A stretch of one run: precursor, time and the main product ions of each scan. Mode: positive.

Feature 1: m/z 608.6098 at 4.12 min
m/z,I
86.094,15
110.068,26
120.077,29
129.062,16
136.072,100
171.071,33
189.082,37
209.098,13
217.076,25
230.070,25
234.116,14
251.095,37
279.089,18
322.178,11
340.134,21
377.136,11
390.188,16
453.215,13

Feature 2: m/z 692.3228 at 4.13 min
m/z,I
86.094,16
110.068,16
130.061,76
147.108,17
159.087,100
187.138,18
212.096,12
230.070,13
234.128,15
235.112,34
260.189,16
331.142,21
343.149,13
345.094,27
373.269,12
458.175,27
504.308,14
626.249,11

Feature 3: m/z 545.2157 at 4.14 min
m/z,I
86.093,48
104.049,42
110.067,20
120.077,100
136.071,93
159.087,49
171.071,14
187.139,36
201.117,22
215.134,35
217.075,18
217.130,15
221.089,34
230.072,20
279.089,33
301.146,19
393.130,20
394.118,15

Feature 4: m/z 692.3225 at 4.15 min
m/z,I
86.094,23
110.068,17
130.061,84
147.109,19
159.087,100
160.090,13
187.138,17
212.096,13
230.069,12
234.128,16
235.112,34
260.189,14
331.142,23
343.150,13
345.094,27
373.270,13
458.173,21
504.306,13

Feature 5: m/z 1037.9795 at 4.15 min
m/z,I
86.094,14
110.068,9
147.108,12
234.128,5
235.112,42
236.115,6
260.188,10
331.142,7
373.272,8
504.308,6
729.286,5
969.454,8
1028.475,22
1028.977,21
1029.472,11
1029.980,7
1030.479,5
1037.980,100

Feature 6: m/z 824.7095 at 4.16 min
m/z,I
86.095,63
102.052,29
120.077,75
129.098,35
136.072,52
147.108,53
173.051,41
215.134,28
260.190,61
276.126,34
300.182,34
302.090,100
385.124,38
398.192,53
403.135,58
511.275,28
775.376,33
775.882,32

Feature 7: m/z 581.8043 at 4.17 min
m/z,I
86.094,100
120.077,100
121.081,24
129.098,23
136.070,40
143.113,23
159.087,25
175.114,30
185.160,25
199.175,31
201.115,22
213.151,20
215.133,38
227.167,22
229.149,48
233.158,20
243.127,23
247.105,37

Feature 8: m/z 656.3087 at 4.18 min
m/z,I
86.094,25
120.077,71
136.071,19
159.087,33
187.101,27
187.138,67
215.133,37
233.157,25
249.116,57
261.152,66
277.110,100
278.111,19
279.163,17
360.144,51
360.217,32
378.153,52
379.157,15
473.228,15

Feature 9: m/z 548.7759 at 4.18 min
m/z,I
86.094,100
110.067,76
120.076,64
129.097,25
130.061,18
136.072,33
141.098,22
146.114,30
156.071,16
159.086,79
172.066,21
183.107,22
187.140,20
211.105,17
215.131,28
239.105,19
301.105,24
324.136,31

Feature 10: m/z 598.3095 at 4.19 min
m/z,I
84.079,13
86.094,100
110.068,51
120.077,55
129.099,14
130.063,14
136.071,36
143.113,14
159.085,22
160.089,12
171.108,19
173.123,13
201.115,24
215.131,12
228.124,13
229.146,21
239.108,14
270.174,11

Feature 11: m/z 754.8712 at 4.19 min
m/z,I
86.093,32
110.067,17
120.076,17
136.072,24
156.072,33
159.087,21
173.123,100
201.117,85
215.132,16
227.096,20
235.110,22
253.122,72
254.126,16
300.181,14
340.175,16
366.202,19
415.205,17
457.252,25

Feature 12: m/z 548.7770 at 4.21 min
m/z,I
86.093,100
102.053,14
110.068,59
120.077,64
129.097,16
136.073,24
146.113,11
156.071,12
159.086,66
183.106,28
187.139,16
195.080,15
211.104,16
215.131,15
239.107,21
263.129,12
301.104,14
324.136,22

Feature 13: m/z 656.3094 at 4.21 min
m/z,I
86.094,43
120.076,62
136.071,14
159.087,20
187.138,63
201.115,15
213.080,17
215.132,51
228.128,15
229.147,14
249.115,56
261.151,17
277.109,100
278.114,21
279.161,20
360.143,45
378.153,58
379.158,19

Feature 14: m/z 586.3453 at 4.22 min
m/z,I
70.063,7
86.093,29
110.068,8
120.077,15
136.072,9
159.087,16
199.174,33
201.115,7
215.130,8
227.168,45
228.175,7
229.111,8
229.148,14
242.143,10
243.128,10
247.103,100
248.107,16
333.053,10

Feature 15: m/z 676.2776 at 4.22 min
m/z,I
86.093,16
120.077,100
159.086,12
166.080,20
207.106,80
235.100,40
249.115,60
250.115,10
277.109,93
278.111,11
300.145,9
313.144,25
346.128,40
347.134,10
364.138,43
365.141,11
493.190,11
676.279,8

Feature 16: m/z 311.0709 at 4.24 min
m/z,I
80.048,3
92.046,27
93.049,2
108.040,33
110.058,3
125.057,2
127.046,6
141.046,4
154.056,13
155.064,12
156.007,42
156.072,100
157.073,5
173.052,8
218.016,11
230.073,4
245.095,12
311.074,19

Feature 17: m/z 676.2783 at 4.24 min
m/z,I
86.094,34
120.076,100
136.071,20
159.086,22
166.080,16
169.128,16
197.122,20
201.117,16
207.105,51
212.096,29
215.131,16
235.100,34
249.116,30
277.109,64
313.146,15
328.212,33
346.129,25
364.138,27

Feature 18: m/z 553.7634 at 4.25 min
m/z,I
86.094,14
110.068,23
120.077,16
142.119,6
143.113,6
159.087,18
181.102,6
187.138,100
188.140,13
209.096,12
213.153,7
215.132,22
229.146,6
249.114,12
267.100,11
277.109,10
374.170,15
380.180,6

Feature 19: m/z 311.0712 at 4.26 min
m/z,I
92.047,21
93.052,3
108.041,34
109.042,3
120.076,2
125.054,3
126.061,2
127.046,3
141.048,4
154.057,11
155.066,7
156.005,33
156.072,100
173.052,10
218.015,8
230.072,6
245.096,12
311.070,20

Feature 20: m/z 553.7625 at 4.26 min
m/z,I
86.094,22
110.068,29
120.077,26
159.086,28
181.102,8
185.159,12
187.138,100
188.142,8
209.095,11
213.154,12
215.132,26
229.146,12
243.126,7
249.117,10
267.100,14
277.111,8
374.171,17
380.184,7

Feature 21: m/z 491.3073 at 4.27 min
m/z,I
72.079,18
86.094,92
110.069,24
120.078,79
136.071,17
159.087,20
166.083,15
184.068,25
185.159,100
186.162,14
213.153,59
217.128,26
219.142,15
231.162,15
233.158,27
261.149,15
279.164,35
313.060,18

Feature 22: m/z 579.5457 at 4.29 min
m/z,I
84.042,16
84.079,19
86.094,100
102.052,21
110.067,77
120.077,77
129.097,17
130.082,18
136.072,30
147.109,21
159.088,44
201.117,17
209.133,24
215.133,36
229.150,14
237.127,13
258.138,17
276.150,14

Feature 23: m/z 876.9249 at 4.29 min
m/z,I
86.093,11
120.077,7
136.071,10
159.086,11
215.132,7
229.149,6
252.126,12
279.126,100
280.129,14
323.198,14
324.203,6
351.192,38
352.197,10
629.309,73
630.314,27
631.325,9
700.245,6
799.312,7

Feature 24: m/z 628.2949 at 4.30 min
m/z,I
86.094,29
110.066,7
120.077,38
130.060,13
132.076,9
136.071,15
144.075,10
159.087,100
160.091,16
185.159,8
214.112,7
227.106,8
233.159,28
234.161,7
261.149,8
351.122,59
352.125,14
368.149,30

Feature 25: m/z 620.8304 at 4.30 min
m/z,I
86.094,24
120.077,26
166.080,19
311.128,39
313.144,25
337.111,21
339.123,43
415.957,18
436.211,35
452.204,48
455.970,22
462.186,22
466.219,30
475.979,21
477.975,33
539.989,100
557.999,32
603.260,25

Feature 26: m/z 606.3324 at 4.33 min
m/z,I
72.078,14
86.094,50
110.068,15
120.077,100
121.080,16
136.072,26
159.086,25
187.100,14
201.118,46
215.132,20
219.143,16
229.111,76
229.146,22
235.102,15
247.135,20
279.162,40
300.186,18
328.178,29

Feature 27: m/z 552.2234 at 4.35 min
m/z,I
86.094,53
104.049,25
104.067,15
110.068,28
120.077,100
129.097,16
136.072,64
159.086,17
189.082,17
215.133,25
217.074,31
233.157,32
234.117,17
235.102,26
251.094,25
261.153,16
279.089,26
393.131,17

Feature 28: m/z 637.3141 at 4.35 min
m/z,I
86.094,24
120.076,78
184.103,15
195.072,24
212.096,49
217.126,23
233.159,32
245.122,34
255.104,18
261.151,18
300.126,32
341.151,25
342.135,64
359.160,100
360.163,28
472.242,28
523.276,15
637.314,19

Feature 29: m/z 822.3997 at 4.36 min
m/z,I
86.094,9
120.077,10
201.117,23
229.110,27
233.157,12
261.152,15
344.136,100
345.137,16
376.175,9
429.224,14
457.215,45
458.219,10
491.197,11
576.283,7
604.280,31
605.283,11
717.364,16
718.366,8

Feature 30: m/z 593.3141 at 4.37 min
m/z,I
86.094,2
120.077,3
159.086,2
187.139,5
215.133,3
229.148,9
285.150,2
343.155,86
344.162,100
345.166,22
346.170,4
466.221,3
467.227,3
468.236,24
469.242,19
470.247,6
591.300,7
593.315,43

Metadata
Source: Mus musculus
Acquired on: maXis
Preparation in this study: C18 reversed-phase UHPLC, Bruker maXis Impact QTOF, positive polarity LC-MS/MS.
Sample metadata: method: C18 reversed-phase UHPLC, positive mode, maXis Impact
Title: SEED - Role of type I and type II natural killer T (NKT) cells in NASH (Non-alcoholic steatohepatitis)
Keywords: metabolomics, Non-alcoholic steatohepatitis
